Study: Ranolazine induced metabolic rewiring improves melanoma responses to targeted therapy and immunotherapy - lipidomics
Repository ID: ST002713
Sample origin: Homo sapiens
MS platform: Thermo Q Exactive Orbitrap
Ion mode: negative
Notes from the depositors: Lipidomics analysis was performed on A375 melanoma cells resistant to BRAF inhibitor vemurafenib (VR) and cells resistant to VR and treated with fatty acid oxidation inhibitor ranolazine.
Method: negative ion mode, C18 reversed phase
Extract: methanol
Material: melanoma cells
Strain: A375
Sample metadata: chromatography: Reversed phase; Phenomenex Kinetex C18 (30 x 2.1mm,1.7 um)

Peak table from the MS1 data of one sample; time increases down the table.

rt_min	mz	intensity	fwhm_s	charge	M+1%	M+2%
2.15	337.237	1.1e4	2	-	-	-
2.15	461.276	1.1e4	5	-	-	-
2.15	476.278	5.2e4	7	-	-	-
2.16	235.978	4.4e4	4	-	-	-
2.16	429.286	3.8e4	17	1	31	-
2.16	399.097	1.7e4	3	-	-	-
2.16	163.076	1.2e4	8	-	-	-
2.16	355.213	1.1e4	9	-	-	-
2.17	321.211	8.4e4	3	1	18	-
2.17	540.331	2.7e4	8	-	-	-
2.17	329.197	2.2e4	15	-	-	-
2.17	373.045	1.3e4	7	-	-	-
2.17	503.250	9.8e3	5	-	-	-
2.18	395.247	7.4e4	3	1	21	-
2.18	355.089	6.4e4	3	1	26	-
2.18	526.253	1.2e4	10	-	-	-
2.18	373.151	1.2e4	3	-	-	-
2.18	531.282	1.1e4	4	-	-	-
2.18	313.202	1.1e4	59	-	-	-
2.18	313.275	6.5e4	11	1	23	-
2.18	439.274	5.6e4	4	-	-	-
2.18	353.216	4.0e4	4	-	-	-
2.18	422.268	1.9e4	8	-	-	-
2.18	464.278	1.8e4	5	-	-	-
2.18	193.086	1.3e4	48	-	-	-
2.18	517.266	1.2e4	6	-	-	-
2.19	483.299	3.5e4	5	-	-	-
2.19	379.247	3.1e4	7	-	-	-
2.19	571.350	2.3e4	5	-	-	-
2.19	527.325	2.1e4	5	-	-	-
2.19	517.302	1.2e4	4	-	-	-
2.19	261.135	1.2e4	6	-	-	-
2.20	457.366	2.7e4	3	-	-	-
2.20	729.384	2.6e4	3	-	-	-
2.20	283.167	2.4e4	10	-	-	-
2.20	372.161	2.3e4	5	-	-	-
2.20	604.362	2.1e4	9	-	-	-
2.20	275.202	1.6e4	4	-	-	-
2.20	152.071	1.6e4	14	-	-	-
2.20	148.076	1.4e4	16	-	-	-
2.20	269.151	1.4e4	4	-	-	-
2.20	179.618	1.2e4	4	-	-	-
2.20	371.244	1.1e4	4	-	-	-
2.20	303.145	1.1e4	50	-	-	-
2.21	636.349	1.5e4	3	-	-	-
2.21	186.121	1.3e4	10	-	-	-
2.21	303.233	1.3e4	10	-	-	-
2.21	328.258	1.2e4	3	-	-	-
2.22	359.244	9.8e4	4	-	-	-
2.22	480.310	6.9e4	6	1	30	-
2.22	343.249	1.5e4	10	-	-	-
2.22	425.291	1.2e4	4	-	-	-
2.22	151.087	1.0e4	5	-	-	-
2.22	373.260	1.7e4	4	-	-	-
2.22	321.244	1.7e4	13	-	-	-
2.22	557.321	1.4e4	3	-	-	-
2.22	453.359	1.2e4	4	-	-	-
2.22	664.421	1.1e4	3	-	-	-
2.23	390.269	2.7e4	3	-	-	-
2.23	450.272	2.3e4	4	-	-	-
2.23	443.265	1.1e4	4	-	-	-
2.24	219.175	6.3e4	14	-	-	-
2.24	637.396	4.9e4	3	1	32	-
2.24	340.294	3.8e4	22	-	-	-
2.24	502.295	3.0e4	9	-	-	-
2.24	405.213	1.1e4	4	-	-	-
2.24	411.239	1.4e4	4	-	-	-
2.24	401.255	1.1e4	3	-	-	-
2.25	452.279	1.4e5	4	1	25	-
2.25	345.228	1.4e5	4	1	21	-
2.25	687.412	2.6e4	3	-	-	-
2.25	520.386	1.8e4	3	-	-	-
2.26	506.325	4.1e4	6	-	-	-
2.26	617.313	2.1e4	3	-	-	-
2.26	399.098	2.0e4	4	-	-	-
2.26	405.286	1.6e4	2	-	-	-
2.26	483.406	1.4e4	8	-	-	-
2.26	427.234	1.1e4	4	-	-	-
2.26	309.244	1.9e4	26	-	-	-
2.27	259.952	2.2e4	28	-	-	-
2.27	163.076	1.3e4	3	-	-	-
2.28	235.978	4.1e4	8	-	-	-
2.28	435.274	2.2e4	5	-	-	-
2.28	510.320	1.8e4	2	-	-	-
2.28	441.250	1.2e4	7	-	-	-
2.28	409.263	1.4e4	2	-	-	-
2.28	153.055	1.4e4	102	-	-	-
2.28	451.343	1.3e4	14	-	-	-
2.29	251.202	1.6e5	4	1	21	-
2.29	538.352	1.1e5	4	1	30	-
2.29	437.267	2.0e4	3	-	-	-
2.29	492.346	1.9e4	8	-	-	-
2.29	325.202	1.7e4	15	-	-	-
2.29	423.312	1.7e4	7	-	-	-
2.29	151.039	1.4e4	93	-	-	-
2.29	497.349	1.2e4	4	-	-	-
2.29	449.239	1.2e4	6	-	-	-
2.30	347.244	1.3e5	3	1	24	-
2.30	427.160	7.4e4	3	1	26	-
2.30	401.164	4.6e4	3	-	-	-
2.30	299.202	2.7e4	5	-	-	-
2.30	426.164	2.0e4	3	-	-	-
2.31	540.368	9.4e4	3	1	44	-
2.31	337.215	4.6e4	3	-	-	-
2.31	441.323	2.0e4	26	-	-	-
2.31	585.365	2.0e4	8	-	-	-
2.31	511.401	1.5e4	3	-	-	-
2.31	489.234	1.3e4	4	-	-	-
2.32	528.310	1.1e5	5	1	30	-
2.32	461.349	2.2e4	4	-	-	-
2.32	281.140	1.6e4	18	-	-	-
2.32	525.380	1.6e4	8	-	-	-
2.32	383.244	1.5e4	3	-	-	-
2.32	409.296	1.4e4	13	-	-	-
2.32	413.255	1.4e4	3	-	-	-
2.32	169.050	1.2e4	2	-	-	-
2.32	311.259	1.0e5	16	1	30	-
2.32	443.302	6.7e4	6	1	25	-
2.32	568.363	4.5e4	5	1	41	-
2.32	740.473	3.1e4	6	-	-	-
2.32	341.161	1.7e4	23	-	-	-
2.32	433.333	1.6e4	3	-	-	-
2.32	259.082	1.6e4	12	-	-	-
2.32	467.338	1.6e4	10	-	-	-
2.32	413.291	1.5e4	8	-	-	-
2.32	305.161	1.5e4	8	-	-	-
2.32	403.234	1.5e4	4	-	-	-
2.32	181.947	1.4e4	5	-	-	-
2.32	308.008	1.3e4	6	-	-	-
2.32	526.253	1.3e4	8	-	-	-
2.32	297.171	1.3e4	7	-	-	-
2.33	261.134	1.4e5	3	1	12	-
2.33	171.884	8.0e4	54	-	-	-
2.33	481.300	5.3e4	5	1	35	-
2.33	459.333	4.1e4	4	-	-	-
2.33	385.260	1.8e4	51	-	-	-
2.33	149.060	1.3e4	9	-	-	-
2.33	517.266	1.3e4	9	-	-	-
2.34	412.343	4.7e4	3	-	-	-
2.34	529.447	2.3e4	4	-	-	-
2.34	160.935	1.6e4	9	-	-	-
2.35	323.259	8.0e4	6	1	27	-
2.35	247.119	4.7e4	3	-	-	-
2.35	240.058	2.5e4	3	-	-	-
2.35	181.086	1.5e4	42	-	-	-
2.35	277.217	1.3e5	5	1	18	-
2.35	309.205	7.6e4	4	-	-	-
2.35	224.027	6.8e4	4	-	-	-
2.35	566.383	6.5e4	3	1	31	-
2.35	241.056	2.2e4	4	-	-	-
2.35	457.281	1.5e4	5	-	-	-
2.35	428.338	1.4e4	2	-	-	-
2.35	285.098	1.3e4	5	-	-	-
2.35	190.985	1.2e4	5	-	-	-
2.36	466.294	3.6e4	4	-	-	-
2.36	564.367	3.5e4	4	-	-	-
2.36	734.413	2.3e4	2	-	-	-
2.36	370.305	1.9e4	13	-	-	-
2.36	515.286	1.5e4	5	-	-	-
2.36	141.055	1.5e4	19	-	-	-
2.36	151.039	1.4e4	6	-	-	-
2.37	671.418	2.9e4	2	-	-	-
2.37	766.489	2.1e4	3	-	-	-
2.37	594.378	1.9e4	2	-	-	-
2.37	599.380	1.7e4	7	-	-	-
2.37	349.275	1.5e4	3	-	-	-
2.38	437.327	1.6e4	8	-	-	-
2.38	355.213	1.4e4	10	-	-	-
2.38	463.291	2.1e4	15	-	-	-
2.38	138.019	1.8e4	100	-	-	-
2.38	158.089	1.5e4	6	-	-	-
2.38	209.118	1.4e4	12	-	-	-
2.39	708.446	4.8e4	4	1	43	-
2.39	552.367	1.7e4	4	-	-	-
2.39	447.064	1.6e4	3	-	-	-
2.39	339.182	1.6e4	8	-	-	-
2.40	457.318	1.2e5	3	-	-	-
2.40	461.291	3.1e4	4	-	-	-
2.40	543.298	5.6e4	4	1	42	-
2.40	387.275	5.3e4	10	-	-	-
2.40	325.079	4.6e4	7	-	-	-
2.40	423.276	2.3e4	4	-	-	-
2.40	498.391	1.6e4	3	-	-	-
2.40	438.370	1.6e4	3	-	-	-
2.40	275.114	1.2e4	4	-	-	-
2.41	243.953	6.8e4	48	-	-	-
2.41	197.906	2.0e4	43	-	-	-
2.41	265.218	1.9e4	7	-	-	-
2.41	220.996	1.3e4	5	-	-	-
2.42	328.257	2.4e4	6	-	-	-
2.42	311.296	1.5e4	5	-	-	-
2.42	373.223	1.5e4	18	-	-	-
2.42	423.312	1.3e4	3	-	-	-
2.42	734.462	2.7e4	5	-	-	-
2.42	283.243	2.5e4	2	-	-	-
2.42	1186.516	1.7e4	2	-	-	-
2.42	363.203	1.1e4	3	-	-	-
2.44	413.291	5.0e4	11	-	-	-
2.44	258.901	2.8e4	43	-	-	-
2.44	508.340	2.8e4	3	-	-	-
